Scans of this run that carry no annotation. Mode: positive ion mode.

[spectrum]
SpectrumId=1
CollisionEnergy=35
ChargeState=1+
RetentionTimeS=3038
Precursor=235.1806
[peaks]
86.051:100,
87.137:5,
166.119:2

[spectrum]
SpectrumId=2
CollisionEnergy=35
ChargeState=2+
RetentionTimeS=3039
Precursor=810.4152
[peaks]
736.609:100,
680.062:45,
1164.471:17,
737.601:16,
788.155:15,
801.747:13,
681.031:10,
1165.475:9,
1065.335:8,
722.326:7,
1221.506:6,
665.903:6,
666.514:6,
723.030:5,
1066.394:5,
793.132:5,
1222.523:5,
789.043:5

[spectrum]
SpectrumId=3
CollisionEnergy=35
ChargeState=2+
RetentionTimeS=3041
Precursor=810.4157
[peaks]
736.770:100,
680.114:46,
1164.495:17,
722.659:11,
1165.542:11,
801.797:11,
787.952:9,
681.100:8,
1221.552:7,
665.903:7,
1065.461:7,
788.631:7,
666.665:7,
793.257:5,
1222.573:5,
736.103:5,
728.174:4,
994.439:4

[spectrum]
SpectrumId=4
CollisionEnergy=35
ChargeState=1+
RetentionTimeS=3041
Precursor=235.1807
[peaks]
86.071:100,
87.106:6

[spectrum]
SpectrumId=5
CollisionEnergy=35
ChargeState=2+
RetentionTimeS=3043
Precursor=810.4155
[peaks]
736.401:100,
737.067:93,
679.835:56,
680.453:34,
1164.483:32,
788.074:28,
666.092:23,
1165.458:21,
801.749:19,
681.154:16,
1065.431:15,
722.457:14,
1221.536:14,
723.130:13,
793.242:9,
1222.517:9,
1066.513:8,
727.761:7

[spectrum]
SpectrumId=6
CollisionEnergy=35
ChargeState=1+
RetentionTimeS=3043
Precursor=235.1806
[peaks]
86.025:100,
87.039:6,
166.088:2

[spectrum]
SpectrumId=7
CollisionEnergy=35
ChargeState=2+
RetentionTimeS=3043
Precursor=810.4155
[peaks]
737.072:100,
680.178:63,
736.301:46,
802.494:40,
801.789:32,
788.155:20,
1165.446:20,
666.149:18,
722.713:18,
1164.415:16,
681.091:13,
1222.581:10,
1221.471:8,
1065.454:8,
1066.483:7,
1166.435:7,
793.887:7,
788.989:5

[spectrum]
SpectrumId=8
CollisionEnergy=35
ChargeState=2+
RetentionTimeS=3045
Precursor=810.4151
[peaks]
736.385:100,
737.068:92,
680.049:82,
1164.490:33,
801.821:24,
1165.438:19,
680.987:18,
787.834:17,
788.601:15,
723.095:15,
793.401:14,
1221.552:13,
666.598:13,
665.883:11,
1065.406:11,
722.349:11,
1222.509:9,
737.998:8

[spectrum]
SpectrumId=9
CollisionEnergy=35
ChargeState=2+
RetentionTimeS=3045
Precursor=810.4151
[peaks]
736.739:100,
802.352:66,
680.254:59,
737.479:32,
1165.473:24,
788.539:18,
722.772:17,
666.214:16,
681.059:14,
1164.424:14,
1222.506:11,
793.653:8,
801.651:7,
1066.524:7,
1065.516:7,
1221.453:6,
1166.497:6,
723.587:4

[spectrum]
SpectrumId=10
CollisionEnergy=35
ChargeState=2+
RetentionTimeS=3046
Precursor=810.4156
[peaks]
736.589:100,
680.080:50,
1164.458:19,
737.555:16,
788.064:14,
666.096:13,
1165.519:11,
722.643:11,
801.730:10,
680.945:9,
1221.486:8,
1065.437:8,
793.561:7,
1222.537:6,
1066.463:4,
994.442:4,
1166.502:4,
723.641:4

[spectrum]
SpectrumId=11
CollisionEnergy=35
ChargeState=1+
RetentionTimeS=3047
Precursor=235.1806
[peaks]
86.038:100,
87.064:5,
166.126:2

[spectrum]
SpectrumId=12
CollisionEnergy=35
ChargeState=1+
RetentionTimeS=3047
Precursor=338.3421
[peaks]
321.245:100,
303.306:76,
240.208:7,
268.337:7,
149.162:6,
212.265:6,
163.132:5,
184.157:5,
135.108:5,
282.239:5,
198.158:5,
191.246:4,
205.209:3,
121.039:3,
110.987:3,
170.179:3,
123.135:3,
156.172:3

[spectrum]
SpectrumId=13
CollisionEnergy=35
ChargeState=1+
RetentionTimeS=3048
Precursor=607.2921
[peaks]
547.258:100,
548.316:37,
575.312:6,
549.455:4,
395.189:3,
473.366:2,
579.347:2

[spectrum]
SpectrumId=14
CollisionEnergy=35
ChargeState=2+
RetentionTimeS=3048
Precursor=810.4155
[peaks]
736.306:100,
737.060:99,
680.043:88,
1164.415:36,
801.726:25,
1165.480:25,
788.182:23,
666.534:16,
681.074:16,
1065.425:14,
722.986:14,
1221.430:13,
665.808:12,
793.247:12,
1222.475:11,
722.336:9,
1066.469:8,
994.359:7

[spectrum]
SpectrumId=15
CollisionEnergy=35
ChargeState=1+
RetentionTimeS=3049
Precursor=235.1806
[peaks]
86.063:100,
87.131:6,
166.115:2

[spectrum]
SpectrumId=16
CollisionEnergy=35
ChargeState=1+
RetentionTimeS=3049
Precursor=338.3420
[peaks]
321.239:100,
303.301:76,
226.222:6,
149.172:6,
254.313:6,
135.167:5,
268.315:5,
163.145:5,
198.179:5,
177.115:4,
205.199:4,
123.133:4,
109.043:3,
111.051:3,
219.164:3,
121.071:3,
184.149:3,
247.259:3

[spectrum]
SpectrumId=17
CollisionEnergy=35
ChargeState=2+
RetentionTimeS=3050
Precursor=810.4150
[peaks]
737.079:100,
736.351:96,
680.521:55,
679.825:43,
1164.454:27,
1165.508:22,
802.037:19,
787.851:17,
788.548:16,
722.343:16,
666.541:14,
1221.493:13,
665.768:12,
1065.546:11,
793.207:10,
1222.556:10,
722.955:9,
801.434:8

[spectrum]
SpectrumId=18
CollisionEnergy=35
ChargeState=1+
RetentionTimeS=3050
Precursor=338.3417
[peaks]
321.276:100,
303.308:66,
322.312:20,
149.143:8,
163.179:7,
135.128:7,
226.271:7,
268.312:6,
212.205:6,
282.262:5,
240.273:5,
177.139:4,
191.181:4,
184.203:4,
156.116:4,
121.048:3,
139.026:3,
205.215:3

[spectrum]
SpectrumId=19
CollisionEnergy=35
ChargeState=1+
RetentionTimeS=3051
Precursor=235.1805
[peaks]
86.056:100,
87.080:55,
166.179:27,
151.002:4

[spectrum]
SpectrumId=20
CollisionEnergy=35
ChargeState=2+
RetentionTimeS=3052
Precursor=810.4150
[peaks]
736.307:100,
737.084:83,
680.029:79,
1164.455:31,
788.084:25,
1165.514:23,
801.721:21,
722.624:20,
666.174:19,
681.003:17,
1065.496:14,
1221.538:11,
793.546:10,
1222.557:8,
789.044:8,
1166.458:7,
994.402:7,
1066.502:6

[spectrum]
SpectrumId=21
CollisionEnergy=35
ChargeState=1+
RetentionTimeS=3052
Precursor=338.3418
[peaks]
321.266:100,
303.343:68,
322.302:18,
149.115:7,
240.259:6,
212.262:6,
268.283:6,
254.291:6,
135.134:6,
226.219:6,
163.123:6,
177.152:5,
198.167:5,
184.062:4,
282.210:4,
205.173:4,
121.009:4,
191.178:4

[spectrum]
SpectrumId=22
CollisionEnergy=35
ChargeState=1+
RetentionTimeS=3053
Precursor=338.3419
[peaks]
321.249:100,
303.315:69,
322.312:19,
304.344:18,
226.260:7,
282.255:7,
240.255:7,
149.141:7,
268.323:6,
177.201:5,
135.155:5,
198.198:4,
219.156:4,
191.160:3,
123.117:3,
137.120:3,
167.063:3,
139.114:3

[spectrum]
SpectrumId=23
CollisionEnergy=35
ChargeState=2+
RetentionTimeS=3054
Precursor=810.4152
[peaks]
736.341:100,
737.080:99,
680.065:94,
1164.413:32,
666.158:28,
788.086:26,
722.635:22,
681.108:19,
1165.437:19,
801.732:18,
1221.518:14,
1065.472:14,
1222.492:10,
738.001:9,
994.407:8,
788.987:7,
1066.546:7,
727.652:7

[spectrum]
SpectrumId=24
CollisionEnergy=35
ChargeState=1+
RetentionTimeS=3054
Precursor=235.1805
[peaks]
86.046:100,
87.056:5,
166.164:2

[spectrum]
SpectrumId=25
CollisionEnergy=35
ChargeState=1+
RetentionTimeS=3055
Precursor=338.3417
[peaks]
321.226:100,
303.307:70,
322.342:19,
304.358:16,
254.276:8,
240.255:7,
149.096:7,
268.242:6,
282.349:6,
135.070:6,
184.211:6,
226.278:6,
212.186:5,
163.103:5,
198.150:5,
191.220:4,
219.141:4,
109.111:4

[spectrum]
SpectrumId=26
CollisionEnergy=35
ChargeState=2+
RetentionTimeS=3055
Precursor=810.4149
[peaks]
736.573:100,
680.476:32,
679.846:29,
1164.462:25,
737.549:23,
788.060:16,
1165.557:13,
723.125:11,
1221.498:10,
802.115:10,
1065.426:10,
722.450:9,
793.156:8,
666.568:8,
665.862:7,
735.970:7,
1222.564:5,
801.501:5

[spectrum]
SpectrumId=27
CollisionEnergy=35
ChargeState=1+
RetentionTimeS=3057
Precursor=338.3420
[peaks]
321.268:100,
303.333:68,
322.303:19,
304.317:16,
149.134:8,
240.225:8,
254.246:7,
268.236:7,
163.139:7,
135.135:7,
212.256:6,
198.176:5,
282.228:5,
191.234:4,
205.181:4,
123.164:4,
111.129:3,
121.097:3

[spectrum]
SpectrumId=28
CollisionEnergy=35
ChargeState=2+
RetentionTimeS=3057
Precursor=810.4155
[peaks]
736.588:100,
679.818:29,
680.469:27,
1164.435:20,
737.516:18,
801.754:14,
722.637:13,
1165.495:12,
1065.419:10,
788.568:10,
666.640:9,
787.775:9,
1221.449:8,
665.808:7,
1066.443:6,
793.237:5,
794.099:5,
994.360:4

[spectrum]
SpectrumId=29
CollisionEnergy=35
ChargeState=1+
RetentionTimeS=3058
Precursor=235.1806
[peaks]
86.028:100,
87.053:6,
166.087:3

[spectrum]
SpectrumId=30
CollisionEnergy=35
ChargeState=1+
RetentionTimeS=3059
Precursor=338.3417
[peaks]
321.245:100,
303.365:65,
322.357:22,
304.353:15,
240.160:8,
149.176:7,
212.164:7,
163.127:7,
226.199:6,
282.239:6,
135.093:6,
177.228:6,
268.201:5,
184.215:5,
198.239:4,
191.227:4,
121.159:4,
109.081:4

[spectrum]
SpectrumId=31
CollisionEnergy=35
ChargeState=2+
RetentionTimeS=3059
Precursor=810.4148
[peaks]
736.550:100,
679.872:34,
680.536:29,
737.568:24,
1164.451:20,
722.634:14,
801.806:13,
787.843:10,
1165.496:10,
788.572:9,
1065.367:9,
1221.453:8,
665.843:7,
666.547:7,
1222.520:6,
727.950:6,
1166.445:6,
793.188:5

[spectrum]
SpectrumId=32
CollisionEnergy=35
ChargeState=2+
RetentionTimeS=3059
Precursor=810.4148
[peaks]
736.737:100,
680.387:71,
802.245:53,
737.501:37,
1165.536:25,
788.462:20,
666.522:16,
722.777:15,
1164.415:12,
803.020:11,
1066.486:9,
1222.566:9,
1166.555:7,
723.569:6,
1065.373:6,
728.041:6,
665.802:5,
793.957:5

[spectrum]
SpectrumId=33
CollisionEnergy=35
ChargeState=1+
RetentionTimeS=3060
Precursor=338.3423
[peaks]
321.246:100,
303.340:75,
322.360:20,
240.260:7,
268.249:7,
254.225:7,
212.135:7,
149.193:6,
135.055:5,
163.077:5,
198.153:5,
282.348:4,
205.159:4,
191.235:4,
121.117:4,
137.124:4,
142.165:4,
123.106:3

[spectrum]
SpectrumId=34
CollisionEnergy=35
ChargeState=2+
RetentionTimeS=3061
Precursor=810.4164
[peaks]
736.567:100,
680.070:54,
737.486:20,
1164.455:20,
666.107:13,
1165.519:12,
801.986:11,
722.597:11,
681.049:11,
788.638:9,
787.797:8,
1065.444:8,
1221.493:7,
793.110:6,
1222.463:5,
794.005:5,
1066.471:4,
1166.512:4

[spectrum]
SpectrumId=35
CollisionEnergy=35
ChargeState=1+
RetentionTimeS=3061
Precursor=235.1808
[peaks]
86.072:100,
87.139:6

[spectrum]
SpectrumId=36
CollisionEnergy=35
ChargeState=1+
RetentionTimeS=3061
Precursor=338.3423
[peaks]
322.265:100,
304.284:78,
321.284:47,
303.324:29,
149.086:6,
255.244:5,
135.152:5,
241.285:5,
163.164:5,
212.267:4,
226.288:4,
177.186:4,
121.082:4,
128.118:4,
240.197:4,
109.132:4,
164.149:4,
254.237:3

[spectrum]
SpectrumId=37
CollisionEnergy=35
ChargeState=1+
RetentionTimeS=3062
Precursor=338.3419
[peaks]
321.249:100,
303.350:77,
322.337:21,
226.174:8,
149.150:8,
254.226:7,
135.175:7,
268.321:6,
282.305:5,
198.250:5,
109.065:4,
184.198:4,
177.177:4,
121.114:3,
170.207:3,
205.209:3,
125.089:3,
142.150:3

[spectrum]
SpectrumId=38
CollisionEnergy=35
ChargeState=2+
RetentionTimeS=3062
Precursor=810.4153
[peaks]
736.386:100,
737.106:95,
679.802:44,
680.408:40,
1164.494:32,
788.098:25,
666.018:22,
1165.473:22,
801.760:16,
681.119:15,
1065.430:15,
723.142:12,
722.339:12,
1221.521:11,
793.638:10,
1222.509:9,
1066.473:7,
994.428:6

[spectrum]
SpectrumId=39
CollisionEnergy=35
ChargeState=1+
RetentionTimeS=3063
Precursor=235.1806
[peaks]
86.060:100,
87.072:6,
166.135:2

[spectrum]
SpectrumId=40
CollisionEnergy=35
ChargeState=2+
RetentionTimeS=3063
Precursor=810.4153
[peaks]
737.161:100,
680.214:68,
736.456:56,
802.609:51,
801.789:28,
1165.444:23,
722.732:21,
1164.442:19,
666.215:17,
681.036:16,
788.381:13,
1222.654:10,
1066.420:10,
1166.527:8,
723.562:7,
1221.713:7,
1065.473:7,
789.085:6

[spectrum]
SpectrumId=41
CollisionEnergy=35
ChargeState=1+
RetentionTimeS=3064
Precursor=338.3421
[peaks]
321.268:100,
303.356:75,
322.371:19,
254.280:8,
149.094:8,
240.241:7,
198.181:6,
163.108:6,
268.243:6,
135.098:5,
226.198:5,
212.234:5,
282.284:5,
177.204:5,
111.026:5,
191.184:4,
156.131:4,
121.074:3

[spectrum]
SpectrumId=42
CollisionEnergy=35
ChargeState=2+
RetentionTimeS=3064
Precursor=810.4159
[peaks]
736.342:100,
737.142:91,
680.055:80,
1164.413:32,
788.075:25,
801.835:23,
722.591:23,
666.092:19,
1165.536:17,
681.036:15,
1065.474:14,
1221.439:11,
1222.504:9,
789.086:8,
1066.475:7,
994.385:7,
727.624:7,
1166.529:6

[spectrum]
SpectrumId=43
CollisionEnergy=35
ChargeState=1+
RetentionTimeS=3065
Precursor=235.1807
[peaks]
86.017:100,
87.043:6,
166.171:2

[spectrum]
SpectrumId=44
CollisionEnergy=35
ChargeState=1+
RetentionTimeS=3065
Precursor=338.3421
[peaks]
322.286:100,
304.378:76,
321.247:38,
303.323:27,
149.093:6,
163.113:5,
255.256:5,
135.094:5,
212.086:4,
111.038:4,
254.246:4,
240.295:4,
156.179:3,
226.227:3,
121.054:3,
198.221:3,
109.134:3,
123.160:3

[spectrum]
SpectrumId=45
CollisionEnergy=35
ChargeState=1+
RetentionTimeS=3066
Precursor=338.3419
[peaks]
321.237:100,
303.299:77,
322.300:20,
254.260:11,
149.142:8,
240.250:8,
212.167:8,
226.258:8,
268.263:7,
163.161:7,
135.175:6,
177.179:6,
282.281:5,
109.036:5,
170.029:5,
136.991:5,
184.194:4,
191.223:4

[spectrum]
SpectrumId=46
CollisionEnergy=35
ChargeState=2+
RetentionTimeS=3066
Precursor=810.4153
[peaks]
737.034:100,
736.300:90,
679.792:57,
680.563:52,
1164.400:32,
722.628:25,
801.831:23,
666.035:21,
1165.506:20,
787.797:18,
1065.451:18,
788.562:16,
1221.523:14,
793.169:11,
1222.587:8,
727.716:7,
737.995:7,
1066.451:7

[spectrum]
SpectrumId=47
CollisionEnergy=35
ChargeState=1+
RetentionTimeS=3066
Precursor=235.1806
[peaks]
86.034:100,
87.112:6

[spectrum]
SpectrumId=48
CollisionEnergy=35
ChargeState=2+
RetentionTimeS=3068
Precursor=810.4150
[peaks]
736.376:100,
737.135:85,
680.081:78,
1164.431:26,
788.092:22,
666.090:21,
722.624:20,
801.826:19,
1165.530:18,
681.123:14,
1221.608:11,
1065.441:11,
1222.529:7,
1066.389:7,
994.422:6,
789.026:6,
1166.541:6,
793.390:6

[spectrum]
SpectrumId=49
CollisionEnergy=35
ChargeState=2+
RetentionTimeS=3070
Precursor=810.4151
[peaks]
736.616:100,
680.137:52,
1164.468:18,
737.588:18,
801.868:14,
722.667:13,
1165.541:11,
681.083:9,
666.554:8,
787.808:8,
1065.452:8,
788.438:7,
665.856:7,
1221.514:7,
793.658:6,
994.485:4,
1066.461:4,
1222.556:4

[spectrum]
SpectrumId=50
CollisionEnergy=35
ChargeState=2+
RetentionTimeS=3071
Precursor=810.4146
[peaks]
736.611:100,
680.502:30,
679.799:28,
737.572:16,
1164.483:16,
801.846:16,
666.073:13,
1165.512:11,
788.738:11,
723.131:9,
722.355:8,
1065.444:8,
787.827:7,
793.656:7,
1221.437:7,
1066.414:5,
1222.528:4,
994.366:4

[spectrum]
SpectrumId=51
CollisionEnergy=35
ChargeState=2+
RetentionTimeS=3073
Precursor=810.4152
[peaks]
736.584:100,
680.613:30,
679.877:29,
1164.359:18,
737.571:17,
788.050:15,
722.629:14,
801.725:12,
1165.506:12,
666.569:8,
665.824:8,
1065.476:7,
1221.487:7,
793.577:6,
1222.524:5,
1066.464:4,
1166.568:4,
994.473:4

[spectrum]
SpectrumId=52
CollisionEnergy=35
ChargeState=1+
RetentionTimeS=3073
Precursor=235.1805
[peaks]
86.057:100,
87.084:57,
166.112:27,
151.072:3

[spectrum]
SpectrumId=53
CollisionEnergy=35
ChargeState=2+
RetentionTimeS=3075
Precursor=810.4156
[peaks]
737.067:100,
736.381:100,
680.616:60,
679.814:43,
1164.501:31,
666.074:22,
802.004:21,
787.817:20,
788.630:18,
1165.443:17,
1065.437:16,
722.342:14,
1221.536:12,
723.102:12,
1222.604:11,
793.526:9,
738.074:9,
1166.467:8

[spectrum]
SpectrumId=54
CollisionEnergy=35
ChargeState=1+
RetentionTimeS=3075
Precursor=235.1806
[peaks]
86.057:100,
87.095:50,
166.128:27,
151.113:3

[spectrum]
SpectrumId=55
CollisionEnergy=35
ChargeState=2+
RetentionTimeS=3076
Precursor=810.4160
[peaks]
736.575:100,
680.065:47,
1164.424:19,
737.604:17,
801.737:14,
722.575:13,
666.063:13,
1165.509:11,
681.065:11,
787.908:10,
1065.474:8,
1221.463:7,
788.646:7,
793.555:7,
1066.446:5,
994.390:5,
723.575:4,
1166.508:4

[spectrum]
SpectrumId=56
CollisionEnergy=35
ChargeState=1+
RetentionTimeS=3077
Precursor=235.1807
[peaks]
86.074:100,
87.084:53,
166.063:30,
151.178:4

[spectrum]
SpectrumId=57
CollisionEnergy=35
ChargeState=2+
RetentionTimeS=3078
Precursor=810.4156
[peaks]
737.026:100,
736.303:93,
679.893:57,
680.544:44,
1164.470:34,
788.087:29,
801.895:25,
666.102:24,
722.576:23,
1165.567:21,
1065.414:14,
1221.458:13,
793.212:10,
727.848:10,
738.055:8,
1222.505:8,
723.573:7,
994.427:7

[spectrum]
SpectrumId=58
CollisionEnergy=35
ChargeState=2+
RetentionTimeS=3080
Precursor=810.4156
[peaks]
736.574:100,
680.088:49,
737.562:22,
1164.453:20,
666.101:15,
801.740:13,
722.622:13,
1165.503:13,
788.559:12,
787.816:9,
681.069:8,
1221.454:7,
1065.372:7,
793.168:7,
1222.506:6,
994.394:5,
1066.436:4,
1166.531:4

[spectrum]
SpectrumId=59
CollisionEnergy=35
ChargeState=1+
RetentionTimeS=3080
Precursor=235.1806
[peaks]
86.084:100,
87.093:55,
166.079:28,
151.012:3

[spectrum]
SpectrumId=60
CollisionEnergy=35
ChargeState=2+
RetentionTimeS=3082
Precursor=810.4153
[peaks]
737.013:100,
736.334:90,
680.523:51,
679.778:43,
1164.452:32,
666.071:24,
802.051:23,
1165.480:19,
788.587:18,
787.794:15,
1221.468:15,
723.170:14,
1065.458:13,
793.189:13,
722.355:12,
1222.456:9,
1066.463:8,
794.057:8

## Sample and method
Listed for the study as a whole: Jatropha curcas, blank sample
Mass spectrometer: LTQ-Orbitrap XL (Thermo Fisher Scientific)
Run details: dev stage: stage 1 (female flower-buds); organism: Jatropha curcas; isolate: KDRI2022_SE15_JC0001
Title: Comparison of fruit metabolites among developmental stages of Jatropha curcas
